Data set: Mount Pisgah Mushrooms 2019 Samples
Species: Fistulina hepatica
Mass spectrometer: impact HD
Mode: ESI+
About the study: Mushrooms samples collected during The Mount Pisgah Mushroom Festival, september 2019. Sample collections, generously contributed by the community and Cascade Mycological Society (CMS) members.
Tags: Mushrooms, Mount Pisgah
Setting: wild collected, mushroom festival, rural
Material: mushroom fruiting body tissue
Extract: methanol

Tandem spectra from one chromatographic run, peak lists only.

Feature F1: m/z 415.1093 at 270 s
91.0247 9
115.0296 13
121.0774 12
123.0927 8
128.0391 24
129.0487 8
135.0940 8
141.0473 12
145.0803 7
149.1093 8
152.0418 27
153.0465 20
155.0391 10
163.0204 8
165.0506 13
166.0557 9
202.0612 10
235.0607 8
243.1941 8
255.0064 8
261.2077 20
415.1100 100

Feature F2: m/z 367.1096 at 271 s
91.0266 77
115.0293 100
116.0365 52
117.0444 32
129.0461 35
131.0621 33
141.0476 35
144.0349 50
145.0422 44
189.0519 26
190.0595 32
191.0668 29
202.0605 48
203.0662 24
205.0838 25
215.0693 99
216.0746 24
218.0562 27
219.0641 27
233.0810 34
243.0660 36
261.0777 53

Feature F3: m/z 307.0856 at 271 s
165.0496 15
178.0590 15
189.0518 26
190.0592 30
191.0670 31
197.0424 18
202.0604 44
203.0668 23
205.0837 21
215.0694 100
216.0753 25
217.0840 15
218.0562 26
219.0640 24
233.0811 26
243.0655 31
244.0726 15
245.0813 11
247.0612 21
261.0779 50
262.0844 18
307.0851 21

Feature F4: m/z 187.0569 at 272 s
77.0095 4
91.0268 43
103.0277 3
115.0295 100
116.0367 32
117.0433 8
119.0259 4
126.0212 3
127.0305 3
128.0386 15
129.0458 12
130.0526 4
131.0243 3
131.0634 3
141.0482 12
144.0347 17
145.0417 13
155.0393 9
157.0442 4
159.0606 8
169.0534 4
187.0565 5

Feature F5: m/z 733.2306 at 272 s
91.0265 21
115.0294 16
116.0368 14
117.0450 16
129.0461 15
131.0622 39
141.0475 22
144.0351 20
145.0428 28
159.0597 23
163.0189 100
164.0223 12
187.0570 39
202.0602 12
215.0694 20
217.0855 13
233.0808 14
243.0660 15
261.0779 37
262.0836 13
289.0747 13
307.0857 40

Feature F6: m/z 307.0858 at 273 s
165.0493 17
178.0592 16
189.0515 27
190.0590 38
191.0669 28
197.0422 16
202.0604 49
203.0673 22
205.0839 20
215.0694 100
216.0751 28
217.0851 15
218.0567 27
219.0643 22
233.0810 25
243.0659 28
244.0739 13
245.0797 13
247.0616 19
261.0778 35
262.0835 14
307.0866 12

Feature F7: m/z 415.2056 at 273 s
91.0264 4
107.0597 10
119.0609 100
120.0645 10
135.0575 14

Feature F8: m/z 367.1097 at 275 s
91.0268 95
111.0191 48
115.0289 100
116.0366 77
117.0445 47
121.0405 58
128.0383 52
129.0459 83
131.0619 50
141.0458 51
145.0424 41
155.0640 44
163.0544 44
165.0509 68
167.0857 53
178.0583 52
179.0646 39
190.0607 56
191.0673 45
202.0606 67
203.0670 47
215.0679 91

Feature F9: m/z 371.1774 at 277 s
91.0267 32
121.0398 28
141.0471 30
153.0479 42
155.0648 33
165.0495 80
166.0567 34
167.0657 41
178.0586 100
179.0657 89
190.0594 28
191.0674 65
192.0746 33
193.0824 44
195.0634 29
197.0777 26
202.0606 43
203.0671 62
205.0835 41
215.0698 39
217.0844 26
221.0795 34

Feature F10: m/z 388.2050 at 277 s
141.0477 30
153.0481 41
155.0635 25
165.0495 70
166.0569 39
167.0650 38
178.0588 100
179.0659 81
180.0730 25
181.0458 28
190.0595 32
191.0672 56
192.0746 44
193.0830 41
202.0604 43
203.0678 59
204.0750 28
205.0839 43
207.0640 29
215.0691 39
217.0843 31
221.0802 32

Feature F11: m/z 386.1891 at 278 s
141.0475 28
153.0479 40
155.0642 33
165.0499 92
166.0564 44
167.0651 53
178.0586 100
179.0659 90
181.0459 27
189.0515 30
190.0592 36
191.0671 69
192.0744 47
193.0829 47
195.0623 27
202.0607 48
203.0682 63
204.0751 33
205.0840 38
207.0636 32
215.0697 34
221.0796 37

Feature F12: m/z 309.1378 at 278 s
151.0906 42
153.0485 28
155.0645 29
165.0499 60
166.0563 32
167.0650 36
178.0593 60
179.0659 56
183.0612 25
191.0670 37
192.0750 28
193.0835 36
195.0625 28
197.0781 30
203.0676 32
205.0836 26
207.0635 31
221.0806 40
225.0761 34
267.0880 28
267.1259 35
309.1375 100

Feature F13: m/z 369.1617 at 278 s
128.0385 40
141.0477 36
147.0224 83
152.0403 29
153.0481 42
165.0497 91
166.0568 44
167.0652 39
178.0586 100
179.0658 84
189.0516 39
190.0592 55
191.0669 88
192.0735 36
193.0827 37
202.0605 77
203.0683 93
204.0750 38
205.0835 41
207.0636 32
215.0695 49
219.0647 37

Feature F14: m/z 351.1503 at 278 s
119.0245 21
147.0224 100
165.0500 15
178.0580 19
179.0653 12
189.0524 16
190.0588 18
191.0674 25
192.0733 9
193.0821 8
202.0605 23
203.0682 32
204.0745 14
205.0830 10
215.0697 19
216.0760 8
217.0843 9
219.0637 12
221.0790 8
227.0712 9
228.0775 11
229.0851 11

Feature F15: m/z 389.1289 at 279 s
91.0263 3
115.0293 6
117.0445 3
128.0380 6
129.0442 2
141.0470 2
145.0418 2
147.0225 4
153.0480 3
155.0396 3
165.0493 7
166.0558 3
167.0643 2
178.0589 6
179.0649 4
189.0520 2
190.0595 3
191.0674 5
202.0611 3
203.0520 10
204.0733 2
389.1285 100

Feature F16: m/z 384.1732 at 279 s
91.0266 38
115.0292 57
116.0364 30
128.0384 34
129.0458 31
141.0475 38
144.0349 36
145.0421 33
165.0498 60
166.0566 27
178.0587 77
179.0658 49
189.0519 55
190.0591 59
191.0674 89
192.0739 30
202.0605 67
203.0680 100
204.0751 45
205.0833 32
215.0692 39
219.0643 38

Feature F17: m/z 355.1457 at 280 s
91.0263 7
107.0232 10
119.0248 21
128.0383 15
147.0223 100
148.0262 9
152.0400 5
165.0495 6
167.0651 5
177.0507 5
178.0580 6
181.0456 8
191.0672 6
195.0624 11
202.0600 6
203.0678 8
219.0649 10
220.0719 5
221.0791 5
223.0586 5
231.0650 9
232.0732 9

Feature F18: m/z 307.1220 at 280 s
165.0497 70
166.0564 38
167.0648 39
178.0586 69
179.0661 59
189.0515 43
190.0593 58
191.0670 100
192.0741 39
195.0626 40
202.0603 55
203.0681 96
204.0756 56
205.0833 52
209.0787 32
215.0693 39
217.0844 33
219.0643 63
219.0999 33
233.0809 47
247.0971 68
307.1220 72

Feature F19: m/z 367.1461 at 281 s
91.0266 13
115.0293 26
128.0385 18
141.0473 11
145.0426 12
147.0219 11
165.0494 27
178.0585 28
179.0653 16
189.0513 27
190.0589 22
191.0666 27
202.0605 100
203.0673 54
204.0733 13
215.0692 67
216.0753 26
217.0845 14
219.0636 14
226.0621 14
227.0686 13
231.0652 14

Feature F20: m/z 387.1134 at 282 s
91.0266 13
115.0293 24
116.0358 8
117.0450 6
129.0471 4
141.0491 5
144.0346 7
145.0431 8
155.0396 6
165.0498 8
178.0584 9
179.0649 7
189.0519 6
190.0598 7
191.0669 9
201.0344 10
202.0609 15
203.0667 12
215.0679 11
217.0832 4
243.0475 10
387.1126 100

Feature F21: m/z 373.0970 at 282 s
91.0271 11
115.0292 14
116.0365 5
119.0250 16
128.0378 9
141.0478 6
145.0418 8
147.0222 97
148.0261 9
152.0408 19
153.0488 14
165.0490 10
181.0462 6
202.0615 7
203.0664 7
207.0637 5
218.0556 6
219.0647 9
231.0652 15
232.0713 7
245.0811 6
373.0968 100

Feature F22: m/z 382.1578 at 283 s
91.0265 51
115.0296 100
116.0365 36
117.0451 27
129.0462 24
141.0470 22
144.0349 30
145.0421 34
152.0405 20
165.0503 34
178.0579 36
189.0515 35
190.0577 24
191.0671 33
202.0605 86
203.0666 69
215.0691 82
216.0763 27
226.0626 21
227.0698 25
228.0774 20
231.0656 19

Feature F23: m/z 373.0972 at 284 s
91.0270 11
115.0290 17
116.0350 7
119.0243 16
128.0385 36
129.0440 12
141.0476 7
145.0425 7
147.0224 100
148.0257 13
152.0418 26
153.0484 16
155.0400 13
165.0497 11
202.0610 8
203.0660 8
215.0698 9
218.0575 6
219.0649 8
231.0669 10
232.0702 7
373.0970 63

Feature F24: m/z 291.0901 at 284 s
91.0267 27
107.0234 33
115.0292 31
147.0227 41
181.0462 47
191.0672 24
202.0604 100
203.0674 54
215.0690 43
217.0849 32
218.0565 30
219.0644 60
220.0718 33
226.0616 37
227.0695 44
228.0770 39
231.0654 69
232.0722 31
244.0736 27
245.0814 82
246.0869 22
291.0896 31

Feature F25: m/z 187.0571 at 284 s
77.0097 5
91.0266 55
103.0281 6
105.0114 8
105.0446 4
115.0294 100
116.0358 25
117.0432 10
127.0322 4
128.0388 28
129.0459 15
131.0258 4
131.0627 5
141.0482 13
144.0352 21
145.0439 12
147.0220 28
155.0394 11
157.0443 5
158.0491 4
159.0586 10
187.0562 5

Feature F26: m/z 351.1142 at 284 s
91.0268 50
115.0294 63
116.0366 34
117.0444 22
119.0249 20
128.0384 83
129.0459 32
131.0620 17
141.0478 23
144.0346 27
145.0425 27
147.0224 100
155.0391 31
181.0463 27
202.0607 42
203.0673 26
215.0696 19
219.0642 29
226.0619 17
227.0692 20
231.0655 30
245.0817 31

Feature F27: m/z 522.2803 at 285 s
81.0412 3
88.0114 10
91.0267 3
95.0580 7
98.9575 11
106.0237 6
109.0755 4
123.0933 4
135.0939 3
147.0220 3
147.0956 3
149.1110 4
154.9892 14
161.1111 3
173.0015 16
245.2127 5
263.2241 11
337.2646 100
338.2678 25
339.2709 3
350.2605 13
351.2656 3

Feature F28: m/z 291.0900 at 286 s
115.0290 18
147.0224 19
181.0463 37
191.0671 18
202.0603 100
203.0672 57
204.0739 19
215.0690 35
217.0846 35
218.0569 26
219.0635 39
220.0720 19
226.0621 39
227.0699 43
228.0767 31
229.0844 17
231.0651 79
232.0711 33
244.0741 28
245.0816 91
246.0874 28
291.0899 40

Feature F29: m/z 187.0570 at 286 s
65.0070 3
89.0101 3
91.0266 46
92.0307 2
103.0270 4
115.0294 100
116.0365 35
117.0427 8
119.0237 3
127.0306 5
128.0388 14
129.0458 9
130.0503 2
131.0275 3
131.0625 5
141.0477 8
144.0348 12
145.0423 9
155.0392 7
157.0437 4
159.0597 5
187.0560 8

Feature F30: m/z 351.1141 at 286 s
91.0266 66
115.0293 100
116.0368 58
117.0446 36
127.0306 14
128.0383 17
129.0461 35
131.0621 34
141.0476 37
144.0348 52
145.0424 40
147.0223 20
155.0389 15
159.0591 20
202.0606 39
203.0674 25
217.0850 16
219.0640 14
226.0618 14
227.0692 17
231.0653 31
245.0817 33
